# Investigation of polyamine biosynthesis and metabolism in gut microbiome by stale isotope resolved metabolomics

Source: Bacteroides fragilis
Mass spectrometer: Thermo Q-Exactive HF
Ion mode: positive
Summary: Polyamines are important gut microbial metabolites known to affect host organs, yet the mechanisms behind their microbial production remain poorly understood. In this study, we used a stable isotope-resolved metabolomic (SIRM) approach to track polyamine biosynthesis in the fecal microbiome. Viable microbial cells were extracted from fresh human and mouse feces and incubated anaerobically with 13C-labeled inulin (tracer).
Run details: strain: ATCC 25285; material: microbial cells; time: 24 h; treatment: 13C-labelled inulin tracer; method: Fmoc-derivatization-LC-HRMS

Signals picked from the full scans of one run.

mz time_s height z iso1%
625.3848 481 8.1e5 - -
204.0084 481 1.2e6 - -
90.0555 481 1.2e6 - -
254.1498 482 4.3e6 - -
527.0974 482 3.3e6 1 30
228.1707 482 1.3e6 - -
190.0024 482 1.1e6 - -
299.3057 482 1.0e6 - -
552.1789 482 8.5e5 - -
213.0182 482 4.2e6 - -
227.0243 482 3.0e6 - -
439.3567 482 9.1e5 - -
211.1442 482 8.4e5 - -
86.0606 483 3.9e6 - -
245.0349 483 1.9e6 - -
444.1634 483 1.4e6 - -
321.1235 483 1.3e6 - -
372.1594 483 8.8e5 - -
312.2896 483 2.9e6 1 24
335.1389 483 2.2e6 - -
145.0353 483 8.2e5 - -
508.6496 484 1.4e6 2 78
158.1540 485 6.7e6 1 17
537.6520 485 3.6e6 2 71
715.2044 485 9.1e5 2 102
81.5212 485 8.1e5 - -
111.0394 485 4.5e6 - -
167.0129 485 9.2e5 - -
647.1970 485 8.2e5 - -
143.0396 486 8.2e6 - -
87.0446 486 6.9e6 - -
412.3210 486 3.6e6 1 33
482.2108 486 3.5e6 - -
497.1229 486 2.5e6 1 30
705.2024 486 1.7e6 - -
358.6358 486 1.3e6 - -
386.1179 486 1.2e6 - -
483.1338 486 9.6e5 - -
536.1886 486 8.5e5 2 69
223.0637 486 3.8e6 - -
331.0962 486 2.1e6 2 27
396.1024 486 2.0e6 - -
414.1126 486 1.8e6 - -
195.0711 486 1.6e6 2 30
493.6623 486 1.2e6 - -
123.0406 486 8.2e5 - -
658.4048 487 1.1e6 - -
115.0868 488 6.0e6 - -
191.5517 488 2.2e6 - -
225.1962 488 1.6e6 - -
200.5570 488 1.5e6 - -
183.0441 488 1.4e6 - -
521.2014 488 1.3e6 - -
354.3367 488 9.0e5 - -
655.3949 489 7.4e6 - -
212.0651 489 3.1e6 - -
595.4101 489 1.9e6 1 38
409.1756 489 6.9e6 1 20
522.6649 489 6.8e6 2 63
611.4049 489 4.1e6 - -
719.1905 489 2.5e6 1 43
735.4763 489 2.4e6 1 70
231.0920 489 2.2e6 - -
681.2437 489 1.9e6 - -
388.0520 489 1.9e6 - -
324.1232 489 1.5e6 - -
516.2105 489 1.3e6 - -
467.1489 489 1.3e6 - -
382.0961 489 1.2e6 - -
179.2529 489 1.0e6 - -
181.0564 489 8.9e5 - -
344.3159 489 8.7e5 - -
678.2373 489 8.6e5 - -
75.0714 489 8.6e5 - -
703.2147 489 8.4e5 - -
434.1712 490 2.1e6 - -
509.1820 490 1.5e6 - -
178.0520 490 1.4e6 - -
187.0658 490 1.2e6 - -
75.0241 490 1.1e6 - -
150.0646 490 9.5e5 - -
656.3986 490 4.1e6 1 53
282.2791 490 2.5e6 - -
371.1963 490 1.6e6 - -
361.1180 490 1.4e6 - -
613.4120 490 1.3e6 - -
685.2301 490 1.2e6 - -
343.1649 490 1.0e6 - -
635.1967 490 8.6e5 - -
115.0869 491 5.2e6 - -
501.2020 491 5.1e6 1 37
734.4735 491 3.9e6 - -
677.2340 491 3.2e6 - -
378.1782 491 2.5e6 - -
706.1919 491 2.1e6 - -
473.1472 491 2.1e6 - -
612.4085 491 1.9e6 - -
670.2433 491 1.9e6 2 76
305.3064 491 1.8e6 - -
798.2686 491 1.4e6 - -
86.0635 491 1.0e6 - -
425.2070 492 3.2e6 1 26
130.0653 492 1.5e6 - -
112.0396 492 1.1e6 - -
782.3030 492 1.1e6 - -
318.0916 492 1.0e6 - -
390.0487 492 9.2e5 - -
92.0374 492 9.0e5 - -
636.4376 492 8.6e5 - -
190.0862 492 4.0e6 - -
713.1830 492 2.7e6 - -
526.2003 492 2.0e6 - -
306.3097 492 1.3e6 - -
298.1437 493 6.6e6 1 23
464.6593 493 5.2e6 2 59
345.6138 493 4.9e6 - -
508.6810 493 4.9e6 - -
534.1941 493 4.1e6 2 72
483.2134 493 2.0e6 - -
695.2340 493 1.6e6 - -
120.0657 493 1.4e6 - -
76.0763 493 1.2e6 - -
562.2038 493 1.1e6 - -
799.2724 493 8.1e5 - -
308.1280 493 6.5e6 - -
673.2429 493 4.0e6 1 55
608.2053 493 1.0e6 - -
494.2284 494 4.9e6 1 35
213.1234 494 3.8e6 - -
339.0651 494 3.3e6 - -
180.0656 494 2.1e6 - -
549.7336 494 2.1e6 2 75
324.0543 494 1.9e6 - -
741.3615 494 1.6e6 - -
255.1590 494 1.6e6 - -
152.0625 494 1.5e6 - -
178.8187 494 1.4e6 - -
151.0548 494 1.4e6 - -
212.1069 494 1.3e6 - -
172.0755 494 1.1e6 - -
179.0974 494 6.8e6 - -
413.6524 494 2.0e6 - -
136.0757 494 1.9e6 - -
541.1882 494 1.6e6 - -
182.0955 494 1.5e6 - -
603.1794 494 1.4e6 - -
112.9864 494 1.0e6 - -
705.1881 495 4.7e6 - -
607.2015 495 2.7e6 - -
262.0838 495 1.9e6 - -
650.2075 495 1.4e6 - -
81.5348 495 1.3e6 - -
422.1425 495 7.9e6 - -
479.1962 495 5.9e6 1 39
539.1756 495 4.8e6 1 30
326.1203 495 3.0e6 - -
495.6910 495 2.5e6 - -
177.0700 495 2.2e6 - -
112.9843 495 1.3e6 - -
81.5335 495 1.2e6 - -
134.0447 496 5.8e6 - -
952.4268 496 4.5e6 1 83
178.3935 496 3.4e6 - -
380.0578 496 3.3e6 - -
498.1694 496 3.1e6 2 81
179.7816 496 3.1e6 - -
176.0624 496 2.2e6 - -
668.4903 497 7.1e6 - -
537.2496 497 6.9e6 1 42
730.2796 497 5.4e6 1 64
240.1018 497 5.3e6 - -
457.6512 497 4.6e6 2 61
490.1811 497 2.0e6 - -
719.3791 497 1.9e6 - -
304.8736 497 5.3e6 - -
259.5771 497 5.3e6 2 20
338.1043 497 4.9e6 2 42
589.1644 497 2.3e6 - -
367.1590 497 2.2e6 - -
496.1922 497 2.2e6 - -
658.2567 497 2.1e6 2 94
670.4963 497 1.7e6 - -
172.1098 497 1.5e6 - -
365.6435 497 1.5e6 - -
105.7016 497 1.4e6 - -
500.6699 498 7.1e6 1 24
286.3102 498 5.3e6 1 27
397.1760 498 4.1e6 - -
412.8073 498 3.4e6 - -
371.2148 498 3.2e6 - -
661.2127 498 2.9e6 - -
179.2532 498 2.8e6 - -
178.9196 498 2.4e6 - -
369.2464 498 1.6e6 - -
224.1280 498 1.4e6 - -
659.2238 498 1.2e6 - -
281.2951 498 6.6e6 - -
761.3861 498 2.0e6 - -
404.1491 498 1.5e6 - -
414.6330 499 7.7e6 1 24
667.4869 499 7.3e6 - -
322.6251 499 2.7e6 - -
676.2035 499 2.1e6 - -
716.2638 499 2.1e6 - -
714.3015 499 1.9e6 - -
189.1235 499 1.6e6 - -
365.1724 499 1.4e6 - -
139.0547 499 1.3e6 - -
128.1071 500 5.8e6 - -
412.3058 500 5.1e6 - -
418.3892 500 5.0e6 1 35
182.0814 500 4.4e6 - -
412.2591 500 4.0e6 - -
501.1715 500 4.0e6 - -
112.0760 500 3.3e6 - -
165.0700 500 3.2e6 - -
669.4932 500 3.1e6 - -
758.3872 500 2.7e6 - -
91.7988 500 2.4e6 - -
178.9503 500 1.7e6 - -
282.2983 500 1.5e6 - -
390.3576 500 1.5e6 - -
429.1234 500 1.4e6 - -
91.0548 500 1.4e6 - -
678.1608 500 1.0e6 - -
623.2383 500 5.0e6 - -
350.0793 500 4.9e6 1 26
331.0964 500 4.7e6 - -
329.1493 500 4.5e6 - -
295.5877 500 3.3e6 - -
656.2272 500 2.3e6 - -
105.6996 500 2.0e6 - -
91.8006 500 2.0e6 - -
179.0680 500 1.6e6 - -
358.6357 501 2.1e6 - -
107.0859 501 1.8e6 - -
478.6655 501 1.5e6 - -
416.1160 501 1.3e6 - -
662.2160 501 1.2e6 - -
717.2674 501 9.9e5 - -
495.1667 501 9.8e5 - -
135.0805 502 4.1e6 - -
268.1331 502 3.0e6 - -
88.0398 502 2.1e6 - -
515.6570 502 1.8e6 - -
242.2843 502 1.1e6 - -
300.2796 502 1.0e6 - -
649.7213 502 3.8e6 - -
302.1500 502 2.2e6 - -
958.3115 502 1.8e6 1 69
647.1965 503 5.5e6 1 29
642.2117 503 5.1e6 2 92
675.2003 503 5.0e6 - -
326.3053 503 2.5e6 - -
514.1939 503 1.8e6 - -
91.0588 503 1.8e6 - -
366.0423 503 1.5e6 - -
359.1374 503 1.5e6 - -
692.4993 503 8.6e5 - -
661.1851 503 4.4e6 1 45
677.1577 503 2.4e6 - -
216.5651 503 1.7e6 - -
656.7291 503 1.5e6 - -
439.1177 503 1.2e6 - -
75.6098 503 8.6e5 - -
639.4366 504 5.7e6 - -
649.2207 504 4.7e6 1 35
346.3314 504 4.3e6 1 29
451.1452 504 4.3e6 2 36
650.4889 504 2.7e6 1 47
691.1730 504 1.9e6 1 54
179.2533 504 1.5e6 - -
459.1913 504 1.4e6 - -
973.3312 504 1.2e6 - -
643.7165 504 1.3e6 - -
391.0963 504 1.1e6 - -
193.5492 504 1.1e6 - -
296.0892 504 8.7e5 - -
363.1338 505 8.4e6 1 30
118.0865 505 7.4e6 - -
339.1703 505 1.3e6 - -
395.1185 505 1.2e6 - -
488.1589 505 1.1e6 - -
450.6437 506 7.0e6 - -
357.3556 506 3.0e6 - -
368.0805 506 1.4e6 - -
212.0832 506 1.1e6 - -
442.6551 506 1.0e6 - -
652.4975 506 1.0e6 - -
163.0390 506 9.9e5 - -
501.2020 506 8.2e5 - -
268.1655 506 6.8e6 - -
331.5981 506 2.1e6 - -
570.2292 506 9.0e5 - -
521.2014 506 8.7e5 2 75
91.0545 506 8.4e5 - -
593.1861 507 3.4e6 - -
507.2032 507 2.0e6 1 40
640.4400 507 1.9e6 - -
467.2177 507 1.5e6 - -
486.2364 507 1.1e6 - -
562.7195 507 9.9e5 2 69
350.0693 507 9.3e5 - -
98.0605 507 9.5e5 - -
886.2897 507 8.7e5 - -
534.6822 507 8.2e5 - -
286.3015 508 1.9e6 - -
641.4431 508 1.3e6 1 32
555.2237 508 8.4e5 - -
295.0859 508 8.2e6 - -
205.0572 508 4.6e6 - -
344.3160 508 3.0e6 1 26
285.2982 508 2.7e6 - -
684.5128 508 2.0e6 - -
358.3313 508 1.2e6 - -
384.0528 508 9.9e5 - -
225.1598 508 9.3e5 - -
182.0238 508 8.6e5 - -
178.0521 509 1.7e6 - -
242.1862 509 1.3e6 - -
269.1689 509 1.0e6 - -
607.2016 509 8.3e5 - -
340.1544 510 4.9e6 1 23
221.0921 510 9.3e5 - -
448.1868 511 4.7e6 1 32
683.5092 511 3.4e6 - -
318.3187 511 3.1e6 1 29
407.0687 511 1.7e6 - -
345.1122 511 1.3e6 - -
490.1807 511 9.0e5 2 52
388.3424 511 8.6e5 - -
102.5095 511 8.5e5 - -
415.1350 511 4.8e6 - -
302.0937 511 3.9e6 - -
400.3783 511 2.7e6 1 31
422.1427 511 2.4e6 - -
594.1893 511 1.3e6 - -
371.1516 511 1.1e6 - -
181.0564 511 9.5e5 - -
364.0846 511 8.6e5 - -
498.6713 512 8.5e5 - -
169.0467 512 4.6e6 - -
120.0238 512 1.5e6 - -
205.5588 512 1.5e6 - -
464.6581 512 8.9e5 - -
88.0237 512 8.7e5 - -
180.5546 513 5.6e6 - -
260.0788 513 9.2e5 - -
203.0597 514 2.0e6 - -
367.1179 514 2.0e6 - -
143.0396 514 5.2e6 - -
196.0520 514 3.4e6 2 19
111.0394 514 3.0e6 - -
341.1079 514 2.8e6 - -
328.3211 514 2.6e6 1 28
113.9640 514 2.5e6 - -
154.9903 514 2.4e6 - -
110.0203 514 2.1e6 - -
140.9972 514 1.7e6 - -
169.5483 514 1.0e6 - -
123.0406 514 9.0e5 - -
158.0029 515 3.3e6 - -
499.6619 515 1.9e6 2 53
506.6698 515 1.7e6 2 52
130.0081 515 1.2e6 - -
439.2228 515 1.2e6 - -
102.0135 515 1.1e6 - -
318.0918 515 1.0e6 - -
189.0395 515 9.9e5 - -
508.2443 515 5.3e6 1 32
125.9864 515 1.2e6 - -
427.6410 516 2.7e6 2 69
463.6518 516 2.4e6 2 57
673.2118 516 1.9e6 1 31
351.1119 516 1.8e6 2 57
687.2003 516 1.3e6 1 45
391.2844 516 9.6e5 - -
308.0936 517 7.8e6 2 40
344.1044 517 3.9e6 2 40
512.6702 517 3.3e6 2 68
102.0342 517 2.4e6 - -
619.2014 517 1.7e6 1 35
701.2156 517 1.3e6 1 47
344.3523 517 1.2e6 - -
534.2597 517 1.1e6 1 39
81.5212 517 1.0e6 - -
476.6593 517 3.8e6 2 53
104.0710 517 3.7e6 - -
519.6775 517 2.2e6 1 25
439.1864 517 9.5e5 - -
652.4399 518 6.1e6 1 59
392.0581 518 1.9e6 - -
637.4209 518 1.6e6 1 49
681.2356 518 1.5e6 2 106
417.1123 518 1.3e6 - -
394.0959 518 1.2e6 - -
468.6704 518 8.8e5 - -
444.1634 518 2.8e6 - -
504.6724 518 2.3e6 2 71
101.0794 518 2.1e6 - -
